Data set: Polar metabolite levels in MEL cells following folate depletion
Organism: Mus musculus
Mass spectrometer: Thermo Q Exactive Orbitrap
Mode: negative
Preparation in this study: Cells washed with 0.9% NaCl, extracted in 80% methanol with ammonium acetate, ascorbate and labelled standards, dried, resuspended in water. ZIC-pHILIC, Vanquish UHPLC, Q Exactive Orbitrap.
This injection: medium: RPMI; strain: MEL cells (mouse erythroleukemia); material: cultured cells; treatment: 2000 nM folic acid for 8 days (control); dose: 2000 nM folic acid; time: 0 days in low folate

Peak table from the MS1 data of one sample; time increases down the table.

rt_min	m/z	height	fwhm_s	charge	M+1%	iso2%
5.19	206.950	2.8e4	28	-	-	-
5.19	292.892	2.7e4	19	-	-	-
5.21	188.940	1.8e5	204	-	-	-
5.21	166.958	1.0e5	228	-	-	-
5.21	168.051	6.7e4	77	-	-	-
5.21	94.985	4.0e4	15	-	-	-
5.21	154.960	3.2e4	25	-	-	-
5.21	172.002	2.2e4	18	-	-	-
5.23	156.944	9.1e4	73	-	-	-
5.23	129.015	4.9e4	23	-	-	-
5.23	101.036	2.7e4	13	-	-	-
5.26	116.929	3.6e5	62	-	-	-
5.26	91.040	9.6e4	19	-	-	-
5.26	360.890	3.1e4	22	-	-	-
5.26	110.036	3.0e4	26	-	-	-
5.26	273.093	2.7e4	20	-	-	-
5.26	208.935	2.3e4	6	-	-	-
5.26	124.052	2.1e4	15	-	-	-
5.28	116.960	3.6e5	85	-	-	-
5.28	82.954	2.5e5	26	-	-	-
5.28	226.084	2.4e5	19	1	13	-
5.28	256.971	1.8e5	26	-	-	-
5.28	135.067	9.8e4	15	-	-	-
5.28	328.046	7.5e4	54	-	-	-
5.28	339.328	3.3e4	17	-	-	-
5.28	137.967	2.9e4	22	-	-	-
5.28	275.003	2.6e4	15	-	-	-
5.28	199.955	2.2e4	12	-	-	-
5.31	131.091	2.4e5	6	-	-	-
5.31	295.997	3.8e4	10	-	-	-
5.31	289.993	3.5e4	29	-	-	-
5.31	216.020	2.3e4	7	-	-	-
5.33	96.978	4.1e5	32	-	-	-
5.33	84.951	9.2e4	22	-	-	-
5.33	140.048	8.5e4	16	-	-	-
5.33	259.921	3.1e4	31	-	-	-
5.33	297.918	2.9e4	28	-	-	-
5.33	165.092	2.7e4	35	-	-	-
5.33	207.140	2.3e4	15	-	-	-
5.36	178.018	6.1e4	41	-	-	-
5.36	373.973	4.3e4	52	-	-	-
5.36	113.061	2.5e4	16	-	-	-
5.36	260.130	2.2e4	13	-	-	-
5.38	228.010	3.0e4	17	-	-	-
5.38	145.087	2.4e4	35	-	-	-
5.40	100.041	5.2e4	141	-	-	-
5.40	164.036	3.9e4	36	-	-	-
5.40	179.057	3.7e4	25	-	-	-
5.40	281.176	2.9e4	9	-	-	-
5.40	334.079	2.4e4	15	-	-	-
5.40	154.038	2.4e4	25	-	-	-
5.43	228.932	7.1e4	61	-	-	-
5.43	80.012	5.6e4	118	-	-	-
5.43	118.958	4.6e4	23	-	-	-
5.43	328.926	2.9e4	32	-	-	-
5.43	129.031	2.7e4	22	-	-	-
5.43	139.976	2.6e4	20	-	-	-
5.45	122.968	4.5e5	222	-	-	-
5.45	130.094	1.4e5	16	-	-	-
5.45	350.111	1.1e5	68	-	-	-
5.45	145.034	3.9e4	44	-	-	-
5.45	193.087	2.5e4	26	-	-	-
5.48	251.016	3.8e4	12	-	-	-
5.50	130.082	1.3e5	17	-	-	-
5.50	131.085	9.8e4	20	-	-	-
5.50	182.932	5.8e4	29	-	-	-
5.50	304.105	5.5e4	25	-	-	-
5.50	213.150	5.1e4	13	-	-	-
5.50	235.954	4.2e4	32	-	-	-
5.50	101.036	2.4e4	19	-	-	-
5.52	269.027	9.4e4	22	-	-	-
5.52	103.040	7.5e4	46	-	-	-
5.52	94.950	3.6e4	55	-	-	-
5.52	219.078	2.9e4	12	-	-	-
5.55	245.048	8.8e4	16	-	-	-
5.55	215.013	5.7e4	14	-	-	-
5.55	156.067	5.3e4	84	-	-	-
5.55	134.974	4.8e4	159	-	-	-
5.55	316.027	4.5e4	38	-	-	-
5.55	285.208	4.4e4	14	-	-	-
5.55	196.011	4.1e4	6	-	-	-
5.55	131.088	3.3e4	9	-	-	-
5.55	185.112	3.0e4	113	-	-	-
5.55	178.073	3.0e4	12	-	-	-
5.57	99.009	4.8e5	150	-	-	-
5.57	293.998	2.7e5	77	-	-	-
5.57	136.102	2.6e5	20	-	-	-
5.57	89.052	2.0e5	9	-	-	-
5.57	206.047	7.7e4	32	-	-	-
5.57	127.999	5.7e4	27	-	-	-
5.57	140.036	4.5e4	17	-	-	-
5.57	264.045	4.4e4	32	-	-	-
5.57	172.143	4.1e4	20	-	-	-
5.57	127.004	3.9e4	155	-	-	-
5.57	173.119	3.0e4	22	-	-	-
5.60	193.072	2.3e5	16	-	-	-
5.60	114.020	2.2e5	81	-	-	-
5.60	187.049	1.3e5	10	-	-	-
5.60	130.137	6.4e4	19	-	-	-
5.60	347.044	5.5e4	14	-	-	-
